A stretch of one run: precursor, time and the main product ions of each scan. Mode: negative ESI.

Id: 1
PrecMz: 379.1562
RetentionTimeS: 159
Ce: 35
mass: [70.940,90.073,114.840,116.928,124.020,146.960,174.955,208.088,242.942,362.167,379.156]
y: [0.045,0.050,0.036,0.070,0.048,0.394,1.000,0.045,0.206,0.046,0.205]

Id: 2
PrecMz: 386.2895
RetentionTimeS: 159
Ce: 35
mass: [73.897,112.985,223.853,312.387,355.155]
y: [0.888,1.000,0.856,0.885,0.809]

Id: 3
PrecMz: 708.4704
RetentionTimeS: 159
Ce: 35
mass: [115.920,125.009,128.020,140.041,187.054,389.838,464.673,567.220,702.202,708.475]
y: [0.086,0.075,0.070,0.071,0.065,0.083,0.075,0.087,0.087,1.000]

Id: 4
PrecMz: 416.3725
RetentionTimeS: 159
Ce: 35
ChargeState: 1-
mass: [68.025,84.009,95.017,98.017,229.282,244.207,370.296]
y: [0.217,1.000,0.240,0.197,0.239,0.227,0.835]

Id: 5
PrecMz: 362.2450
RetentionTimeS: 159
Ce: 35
mass: [61.988,118.097,129.007,264.791,289.833,298.128,326.246]
y: [1.000,0.296,0.289,0.294,0.366,0.290,0.469]

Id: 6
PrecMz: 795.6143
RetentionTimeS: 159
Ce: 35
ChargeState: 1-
mass: [88.907,95.058,95.986,101.997,148.864,158.206,165.938,234.981,419.351,573.886,682.999,728.823]
y: [0.044,0.042,0.043,0.046,0.061,0.067,0.067,0.062,1.000,0.071,0.080,0.080]

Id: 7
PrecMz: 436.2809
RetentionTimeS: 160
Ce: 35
mass: [77.081,250.286,292.838,376.213,436.281]
y: [0.317,0.309,0.396,0.408,1.000]

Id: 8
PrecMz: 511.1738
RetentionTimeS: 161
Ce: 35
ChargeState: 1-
mass: [102.956,149.878,225.999,238.870,238.930,260.881,306.918,315.061,333.072,345.392,465.169,495.117]
y: [0.430,0.188,0.163,0.182,0.215,0.250,0.181,0.267,1.000,0.167,0.860,0.183]

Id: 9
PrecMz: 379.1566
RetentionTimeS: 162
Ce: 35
mass: [63.030,116.928,146.960,174.955,185.921,204.239,242.942,341.757,379.157]
y: [0.043,0.057,0.378,1.000,0.053,0.043,0.095,0.055,0.085]

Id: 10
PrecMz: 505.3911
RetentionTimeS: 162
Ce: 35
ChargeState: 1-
mass: [70.038,96.959,139.970,174.955,201.971,209.052,225.780,244.278,332.285,505.391]
y: [0.027,0.089,0.027,0.043,0.029,0.029,0.029,0.027,0.027,1.000]

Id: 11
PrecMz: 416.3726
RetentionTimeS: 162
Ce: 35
mass: [70.645,70.768,71.607,84.008,100.933,101.781,173.402,173.412,370.295]
y: [0.220,0.170,0.187,0.621,0.212,0.198,1.000,0.573,0.184]

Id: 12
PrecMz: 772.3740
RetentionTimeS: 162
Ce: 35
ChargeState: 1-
mass: [94.951,100.933,105.070,115.920,140.955,144.835,158.975,232.148,264.964,440.327,462.284,466.290,594.384,726.478]
y: [0.279,0.835,0.268,0.878,0.385,0.322,1.000,0.496,0.425,0.520,0.686,0.446,0.883,0.635]

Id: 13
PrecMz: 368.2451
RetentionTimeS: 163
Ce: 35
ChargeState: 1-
mass: [132.160,156.998,179.827,183.049,199.045,224.076,251.998,264.034,268.066,278.692,296.097,324.092,326.039]
y: [0.090,0.108,0.091,0.152,0.224,0.666,0.200,0.157,0.233,0.111,0.599,1.000,0.089]

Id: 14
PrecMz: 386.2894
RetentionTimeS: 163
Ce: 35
mass: [99.895,114.114,143.921,181.915,329.071]
y: [0.910,0.728,0.931,0.915,1.000]

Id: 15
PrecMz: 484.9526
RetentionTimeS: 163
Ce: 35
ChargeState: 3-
mass: [127.292,128.356,151.076,173.401,173.410,190.717,221.874,240.491,246.850,248.514,314.591,334.176,439.283,543.125,554.037,635.149]
y: [0.111,0.110,0.122,0.588,0.721,0.150,0.170,0.146,0.151,0.159,0.158,0.149,1.000,0.163,0.165,0.172]

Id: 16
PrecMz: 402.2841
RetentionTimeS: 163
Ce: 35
mass: [71.919,85.935,120.002,129.975,130.991,143.166,143.173,167.897,185.851,202.094,206.819,254.247,262.212,320.871,326.269]
y: [0.301,0.314,0.330,0.731,0.306,0.300,0.297,0.302,0.298,0.346,0.347,0.625,0.322,0.329,1.000]

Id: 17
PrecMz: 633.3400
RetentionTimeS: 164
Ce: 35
mass: [158.974,201.916,246.851,361.226,460.311,479.890,539.125]
y: [0.800,1.000,0.797,0.822,0.783,0.821,0.884]

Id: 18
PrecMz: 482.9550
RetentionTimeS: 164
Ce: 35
mass: [85.101,229.968,358.332,362.305]
y: [0.874,0.875,1.000,0.799]

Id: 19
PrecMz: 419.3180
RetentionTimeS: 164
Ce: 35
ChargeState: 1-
mass: [76.104,89.024,119.988,148.957,176.112,228.175,357.282]
y: [0.185,1.000,0.185,0.234,0.195,0.207,0.319]

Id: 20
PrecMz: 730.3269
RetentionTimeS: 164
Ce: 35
mass: [100.933,104.075,115.921,158.975,291.011,362.719,462.289,495.146,551.798,552.338,594.386,628.869,677.051,684.435]
y: [0.546,0.234,0.378,0.591,0.290,0.248,0.814,0.243,0.260,0.813,0.600,0.264,0.281,1.000]

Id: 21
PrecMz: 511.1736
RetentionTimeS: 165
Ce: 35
mass: [102.956,112.985,228.014,238.871,238.930,315.060,333.072,465.169]
y: [0.449,0.242,0.230,0.189,0.255,0.180,0.770,1.000]

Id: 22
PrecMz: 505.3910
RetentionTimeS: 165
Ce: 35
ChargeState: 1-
mass: [74.901,76.041,96.959,105.117,217.898,225.083,237.753,401.848,505.391]
y: [0.020,0.018,0.092,0.015,0.017,0.016,0.019,0.018,1.000]

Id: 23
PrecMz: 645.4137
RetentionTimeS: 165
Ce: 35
mass: [80.937,267.967,304.912,355.154,449.339,542.374,557.398]
y: [0.113,0.111,0.213,0.107,0.199,0.173,1.000]

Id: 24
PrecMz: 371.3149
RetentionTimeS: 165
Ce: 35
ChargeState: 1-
mass: [66.042,92.968,166.924,284.201,324.252,325.311,330.811,371.315]
y: [0.113,0.134,0.171,0.135,0.199,0.166,0.136,1.000]

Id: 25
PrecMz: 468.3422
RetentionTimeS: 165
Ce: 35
mass: [81.097,84.052,144.132,184.109,214.168,249.993,369.410,422.337]
y: [0.389,0.485,0.446,0.869,0.482,0.481,0.491,1.000]

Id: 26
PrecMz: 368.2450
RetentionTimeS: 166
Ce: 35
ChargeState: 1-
mass: [77.056,119.833,156.998,183.049,188.799,199.044,224.076,226.020,251.998,254.049,264.035,266.013,268.066,296.097,308.024,324.092]
y: [0.045,0.058,0.104,0.133,0.052,0.256,0.615,0.108,0.143,0.071,0.095,0.078,0.157,0.570,0.065,1.000]

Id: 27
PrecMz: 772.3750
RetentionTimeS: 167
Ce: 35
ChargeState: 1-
mass: [87.093,97.948,100.933,106.147,110.097,111.020,115.920,158.975,210.915,217.830,254.128,259.276,377.812,462.285,557.682,568.223,594.382,712.577,712.768,726.484]
y: [0.086,0.107,0.175,0.113,0.141,0.099,0.157,0.397,0.167,0.181,0.180,0.175,0.220,0.772,0.191,0.202,1.000,0.201,0.187,0.381]

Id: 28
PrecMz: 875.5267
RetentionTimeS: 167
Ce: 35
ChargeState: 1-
mass: [101.905,101.934,109.954,144.975,152.055,182.209,335.369,462.763,484.873,513.196,567.328,615.352,799.774,875.527]
y: [0.047,0.044,0.056,0.074,0.063,0.065,0.076,0.106,0.080,0.097,0.110,0.113,0.096,1.000]

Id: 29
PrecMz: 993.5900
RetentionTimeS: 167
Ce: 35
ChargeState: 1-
mass: [98.904,103.036,104.999,109.089,128.903,132.956,142.121,188.170,287.041,334.103,338.114,342.056,349.180,371.943,395.242,676.581,707.393,762.694,776.404,816.291,921.887,968.914]
y: [0.076,0.080,0.087,0.105,0.085,0.098,0.098,0.117,0.132,0.121,0.159,0.121,0.137,0.156,1.000,0.152,0.156,0.144,0.133,0.142,0.162,0.189]

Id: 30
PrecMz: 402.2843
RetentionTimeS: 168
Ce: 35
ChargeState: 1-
mass: [71.013,101.024,122.989,129.975,135.912,136.839,141.128,214.787,240.190,254.248,262.900,264.810,268.932,271.097,274.248,312.834,326.268,344.848,356.192,391.204]
y: [0.556,0.333,0.308,0.562,0.297,0.306,0.320,0.267,0.348,1.000,0.259,0.266,0.286,0.329,0.311,0.271,0.665,0.292,0.309,0.286]

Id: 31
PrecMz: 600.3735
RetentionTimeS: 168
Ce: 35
mass: [161.986,187.142,209.805,225.231,405.221,464.275,480.294,508.328,554.324,554.369]
y: [0.416,0.284,0.347,0.299,0.379,0.539,0.519,0.438,0.536,1.000]

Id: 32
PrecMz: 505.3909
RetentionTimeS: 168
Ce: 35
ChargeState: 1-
mass: [96.959,124.881,144.063,153.911,164.926,169.925,231.044,322.854,424.373,461.341,505.391]
y: [0.100,0.018,0.019,0.017,0.018,0.018,0.016,0.019,0.019,0.064,1.000]

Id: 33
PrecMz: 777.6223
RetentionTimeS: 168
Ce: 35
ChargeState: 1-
mass: [110.106,115.954,121.131,200.042,208.879,331.262,576.428]
y: [0.127,0.123,0.146,0.238,0.200,1.000,0.217]

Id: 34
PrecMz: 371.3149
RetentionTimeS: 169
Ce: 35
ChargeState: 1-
mass: [66.021,72.993,75.008,78.924,84.053,136.029,258.277,291.105,371.315]
y: [0.029,0.033,0.056,0.032,0.028,0.031,0.029,0.032,1.000]

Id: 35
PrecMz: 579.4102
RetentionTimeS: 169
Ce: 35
mass: [112.985,252.993,269.161,295.176,329.331,395.353,449.057,533.405]
y: [0.082,0.071,0.240,0.624,0.072,0.067,0.071,1.000]

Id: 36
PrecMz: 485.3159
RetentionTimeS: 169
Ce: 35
mass: [100.080,116.050,153.022,190.856,205.890,269.979,273.102,314.146,382.342,391.353,421.273,439.284,444.503]
y: [0.139,0.187,0.329,0.134,0.171,0.142,0.325,0.149,0.163,0.141,0.539,1.000,0.126]

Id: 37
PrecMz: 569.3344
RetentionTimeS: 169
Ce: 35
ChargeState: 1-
mass: [76.107,111.895,173.829,391.233,392.235,447.361,480.295,501.875,524.331]
y: [0.058,0.060,0.071,0.471,1.000,0.061,0.195,0.072,0.465]

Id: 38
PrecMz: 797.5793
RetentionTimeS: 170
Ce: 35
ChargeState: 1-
mass: [96.960,97.948,115.920,160.950,186.109,187.947,199.061,207.797,227.003,238.149,275.911,465.303,585.487,587.656,652.897,696.434,708.465]
y: [0.109,0.076,0.088,0.129,0.119,0.128,0.114,0.163,0.176,0.143,0.151,1.000,0.164,0.162,0.163,0.147,0.186]

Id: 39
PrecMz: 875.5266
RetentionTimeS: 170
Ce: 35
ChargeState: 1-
mass: [95.881,99.136,101.075,107.980,107.985,129.075,159.918,273.733,308.236,388.686,437.070,541.322,615.352,710.605,875.526]
y: [0.068,0.063,0.074,0.064,0.063,0.077,0.091,0.106,0.116,0.113,0.129,0.120,0.144,0.132,1.000]

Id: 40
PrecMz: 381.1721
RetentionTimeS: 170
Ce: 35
mass: [84.938,99.925,100.933,115.920,116.928,215.028,280.300,337.183,363.162,363.686,381.172]
y: [0.052,0.166,0.080,0.060,0.395,0.027,0.026,0.034,0.033,0.026,1.000]

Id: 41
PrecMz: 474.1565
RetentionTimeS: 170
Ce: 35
mass: [72.938,103.007,118.126,132.056,220.175,220.867,240.897,323.717,393.027,407.954,438.658,474.157]
y: [0.107,0.109,0.122,0.109,0.113,0.204,0.121,0.133,0.136,0.119,0.129,1.000]

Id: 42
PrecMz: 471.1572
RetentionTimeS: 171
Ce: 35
mass: [84.105,139.006,217.869,296.000,402.801,425.121,425.356,471.156]
y: [0.219,1.000,0.318,0.169,0.233,0.211,0.210,0.977]

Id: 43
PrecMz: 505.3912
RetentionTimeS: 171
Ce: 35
mass: [123.059,164.926,271.876,340.750,427.704,435.466,461.341,505.391]
y: [0.114,0.135,0.108,0.102,0.121,0.110,0.163,1.000]

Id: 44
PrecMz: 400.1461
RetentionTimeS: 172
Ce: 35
mass: [82.055,99.925,102.969,134.148,192.235,400.146]
y: [0.197,0.275,0.215,0.203,0.206,1.000]

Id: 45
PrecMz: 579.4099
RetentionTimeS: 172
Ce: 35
mass: [79.978,102.956,103.009,112.985,158.035,269.161,295.176,298.273,299.277,363.825,533.404,561.285]
y: [0.089,0.106,0.087,0.096,0.084,0.393,0.336,0.216,0.251,0.090,1.000,0.098]

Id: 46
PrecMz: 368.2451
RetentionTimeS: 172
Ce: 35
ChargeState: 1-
mass: [80.919,109.067,156.998,183.050,199.044,224.076,251.998,266.013,268.065,296.097,324.092]
y: [0.051,0.056,0.114,0.109,0.199,0.483,0.101,0.089,0.207,0.504,1.000]

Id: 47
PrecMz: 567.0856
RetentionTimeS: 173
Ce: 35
mass: [147.815,183.969,282.993,283.176,292.193,299.025,382.868,521.406]
y: [0.146,0.135,0.206,0.359,0.127,1.000,0.146,0.718]

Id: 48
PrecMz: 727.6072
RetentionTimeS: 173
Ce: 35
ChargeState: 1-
mass: [101.959,126.020,281.249,719.760]
y: [0.023,0.020,1.000,0.025]

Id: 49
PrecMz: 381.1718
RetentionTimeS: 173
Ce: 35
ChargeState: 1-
mass: [84.938,99.925,100.933,115.920,116.928,143.009,176.900,244.886,260.873,319.172,337.182,351.161,369.172,381.172]
y: [0.042,0.164,0.107,0.065,0.483,0.010,0.012,0.012,0.010,0.012,0.041,0.014,0.023,1.000]

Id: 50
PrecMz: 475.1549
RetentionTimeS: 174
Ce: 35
mass: [70.077,77.893,86.057,88.902,146.158,165.055,274.909,303.756,399.883,475.155]
y: [0.162,0.171,0.157,0.158,0.145,0.576,0.184,0.157,0.173,1.000]

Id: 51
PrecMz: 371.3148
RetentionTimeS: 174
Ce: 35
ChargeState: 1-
mass: [71.068,75.008,100.867,119.998,166.924,273.188,292.943,312.678,371.315]
y: [0.057,0.107,0.054,0.055,0.071,0.076,0.058,0.073,1.000]

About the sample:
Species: Homo sapiens
Acquired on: Obitrap ID-X Tribrid
Sample: clinical group: deceased body donor; method: HILIC, negative ESI, metabolomics; decomposition stage: Skeletonised; material: tibial bone; time: 790 days post-mortem
Dataset: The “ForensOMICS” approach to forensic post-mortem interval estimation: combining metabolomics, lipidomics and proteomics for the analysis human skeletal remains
